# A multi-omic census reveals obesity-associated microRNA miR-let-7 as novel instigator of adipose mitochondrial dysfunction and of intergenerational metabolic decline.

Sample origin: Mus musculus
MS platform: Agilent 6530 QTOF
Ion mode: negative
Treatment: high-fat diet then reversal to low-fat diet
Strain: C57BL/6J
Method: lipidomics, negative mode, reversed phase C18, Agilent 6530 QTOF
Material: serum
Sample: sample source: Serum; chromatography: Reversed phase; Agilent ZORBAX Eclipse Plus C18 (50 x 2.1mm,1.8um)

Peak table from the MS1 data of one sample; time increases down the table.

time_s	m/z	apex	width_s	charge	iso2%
459	869.663	1.6e3	8	-	-
459	842.698	1.2e3	8	-	-
459	857.691	1.9e3	7	-	-
459	301.007	1.3e3	18	-	-
459	938.692	1.2e3	9	1	-
460	930.726	2.8e3	8	1	47
460	892.683	2.9e3	8	-	-
460	138.020	1.6e3	35	-	-
461	225.015	1.3e3	10	-	-
461	240.976	1.1e3	6	-	-
461	956.983	1.1e3	7	-	-
461	113.990	1.8e3	5	-	-
462	531.000	1.4e3	21	-	-
462	234.978	1.1e3	5	-	-
462	101.000	1.9e3	16	-	-
462	1647.974	1.1e3	5	-	-
464	280.980	1.5e3	14	-	-
464	669.600	1.1e3	5	-	-
464	482.150	1.1e3	15	-	-
464	962.759	1.1e3	6	-	-
465	358.997	1.9e3	74	-	-
465	822.645	1.5e3	8	1	-
465	227.201	1.4e3	58	-	-
465	340.124	1.3e3	6	-	-
465	421.156	2.0e3	17	-	-
465	179.057	1.5e3	29	-	-
465	710.648	1.3e3	5	-	-
466	668.604	2.4e3	13	1	-
466	321.001	1.7e3	28	-	-
466	352.212	1.1e3	19	-	-
466	796.632	1.7e3	9	-	-
466	423.142	1.6e3	16	-	-
466	444.983	1.4e3	34	-	-
467	403.004	1.4e3	33	-	-
467	319.230	1.2e3	42	-	-
467	482.154	1.1e3	8	-	-
467	744.630	1.8e3	11	-	-
467	745.629	1.6e3	10	-	-
467	832.624	1.5e3	7	1	-
467	746.614	1.5e3	8	-	-
467	772.659	1.3e3	11	-	-
467	311.168	1.3e3	45	-	-
468	709.651	3.5e3	7	-	-
468	698.625	1.6e3	12	-	-
468	718.612	1.6e3	10	-	-
468	650.609	1.4e3	8	1	-
468	470.031	1.4e3	15	-	-
468	768.653	1.1e3	19	-	-
468	1010.757	3.5e3	8	1	-
468	715.623	2.9e3	8	1	-
468	130.944	1.5e3	45	-	-
468	325.184	1.2e3	26	-	-
468	809.624	1.2e3	6	-	-
468	720.614	1.1e3	5	-	-
469	742.649	2.1e3	8	1	-
469	337.227	1.9e3	17	-	-
469	284.266	1.2e3	21	-	-
469	305.214	2.5e3	45	-	-
469	337.232	1.7e3	21	-	-
469	269.245	1.2e3	18	-	-
469	195.084	1.1e3	6	-	-
470	353.202	1.8e3	28	-	-
470	101.002	1.8e3	11	-	-
470	363.249	1.2e3	23	-	-
470	299.143	1.1e3	3	-	-
470	678.626	1.1e3	3	-	-
470	277.184	2.2e3	42	-	-
470	203.028	1.5e3	10	-	-
470	474.401	1.2e3	72	-	-
470	375.181	1.2e3	12	-	-
471	739.663	1.4e3	9	-	-
471	988.766	1.4e3	11	1	-
472	834.638	1.1e3	9	-	-
472	422.139	1.3e3	6	-	-
472	552.035	1.3e3	48	-	-
473	449.000	1.5e3	59	-	-
473	241.215	1.4e3	10	-	-
473	155.001	2.2e3	16	-	-
473	118.970	1.2e3	48	-	-
474	738.656	2.8e3	12	-	-
474	403.005	1.4e3	16	-	-
475	309.173	2.0e3	3	-	-
475	221.003	1.5e3	10	-	-
475	523.003	1.2e3	10	-	-
475	520.908	1.1e3	30	-	-
475	649.009	1.1e3	28	-	-
476	223.139	2.1e3	17	-	-
476	280.979	1.5e3	9	-	-
476	1012.767	1.5e3	14	-	-
476	233.030	1.3e3	17	-	-
477	288.017	1.3e3	7	-	-
478	217.121	2.4e3	6	-	-
478	219.005	1.6e3	56	-	-
478	546.017	1.4e3	35	-	-
479	219.008	1.4e3	5	-	-
479	824.697	1.1e3	13	1	-
479	288.023	1.5e3	4	-	-
480	444.986	1.4e3	7	-	-
480	160.973	1.3e3	3	-	-
480	397.225	1.2e3	13	-	-
480	100.999	1.9e3	3	-	-
480	98.940	1.2e3	67	-	-
480	478.990	1.1e3	26	-	-
481	358.995	1.8e3	10	-	-
481	225.013	1.2e3	5	-	-
481	765.625	1.2e3	10	-	-
483	160.058	1.4e3	20	-	-
483	202.034	1.2e3	5	-	-
484	722.662	2.8e3	10	1	-
484	485.007	1.3e3	20	-	-
484	181.071	1.2e3	41	-	-
484	269.245	1.2e3	9	-	-
485	489.277	1.6e3	5	-	-
485	668.628	1.4e3	5	-	-
485	560.992	1.1e3	18	-	-
485	660.588	1.8e3	5	-	-
486	234.976	1.5e3	51	-	-
486	489.286	1.4e3	3	-	-
486	447.034	1.3e3	13	-	-
486	664.623	2.5e3	8	1	-
486	305.217	2.0e3	8	-	-
486	203.026	1.6e3	15	-	-
486	441.002	1.4e3	2	-	-
486	297.079	1.4e3	3	-	-
486	423.138	1.3e3	8	-	-
487	337.225	1.5e3	6	-	-
487	307.028	1.2e3	6	-	-
487	150.999	1.2e3	22	-	-
487	375.177	1.1e3	18	-	-
488	686.606	2.0e3	7	1	-
488	695.003	1.9e3	64	-	-
488	786.677	1.9e3	6	1	-
488	341.111	1.6e3	3	-	-
488	732.632	1.4e3	10	1	-
488	712.642	2.5e3	15	1	-
488	826.624	2.3e3	7	1	30
489	782.650	1.7e3	8	-	-
489	499.035	1.2e3	18	-	-
489	756.666	2.5e3	8	1	-
489	726.964	1.2e3	5	-	-
490	711.629	1.9e3	9	-	-
490	692.648	1.6e3	6	1	-
490	806.648	1.4e3	10	1	-
490	101.018	1.3e3	7	-	-
490	755.656	1.2e3	9	-	-
490	454.116	1.1e3	6	-	-
490	335.032	1.6e3	33	-	-
490	1177.787	1.2e3	9	-	-
490	710.021	1.2e3	24	-	-
491	223.140	2.3e3	15	-	-
491	956.973	1.3e3	9	-	-
491	288.017	1.2e3	4	-	-
491	365.029	1.5e3	16	-	-
492	694.834	2.3e3	3	-	-
492	220.999	1.8e3	36	-	-
492	552.034	1.3e3	18	-	-
492	375.180	1.2e3	10	-	-
492	724.646	3.3e3	8	1	-
493	299.143	1.2e3	4	-	-
494	1014.788	3.2e3	14	1	-
494	155.030	1.4e3	4	-	-
494	423.135	1.3e3	5	-	-
494	321.001	2.4e3	47	-	-
494	449.000	1.7e3	29	-	-
494	489.285	1.3e3	4	-	-
494	160.059	1.1e3	25	-	-
495	990.786	2.0e3	9	-	-
495	720.649	1.6e3	8	1	-
495	447.033	1.3e3	7	-	-
495	489.279	1.7e3	9	-	-
495	520.904	1.2e3	6	-	-
496	791.022	2.1e3	64	-	-
496	499.170	1.5e3	23	-	-
496	423.143	1.4e3	4	-	-
496	238.997	1.2e3	5	-	-
496	403.118	1.2e3	39	-	-
496	366.995	1.1e3	9	-	-
496	138.022	1.1e3	8	-	-
497	197.049	2.1e3	38	-	-
497	307.028	1.2e3	10	-	-
497	233.030	1.4e3	6	-	-
497	352.212	1.3e3	14	-	-
497	401.136	1.2e3	17	-	-
498	309.174	2.6e3	141	-	-
498	240.095	1.2e3	17	-	-
498	421.157	1.7e3	26	-	-
498	531.004	1.6e3	7	-	-
499	531.000	1.6e3	39	-	-
499	367.000	1.1e3	4	-	-
499	438.967	1.1e3	14	-	-
499	202.030	1.6e3	32	-	-
499	397.227	1.2e3	33	-	-
499	387.191	1.1e3	7	-	-
500	520.912	3.2e3	2	-	-
500	792.862	2.2e3	2	-	-
500	155.001	2.2e3	13	-	-
500	965.998	1.7e3	58	-	-
500	384.935	1.5e3	3	-	-
500	240.978	1.2e3	21	-	-
500	358.997	2.1e3	45	-	-
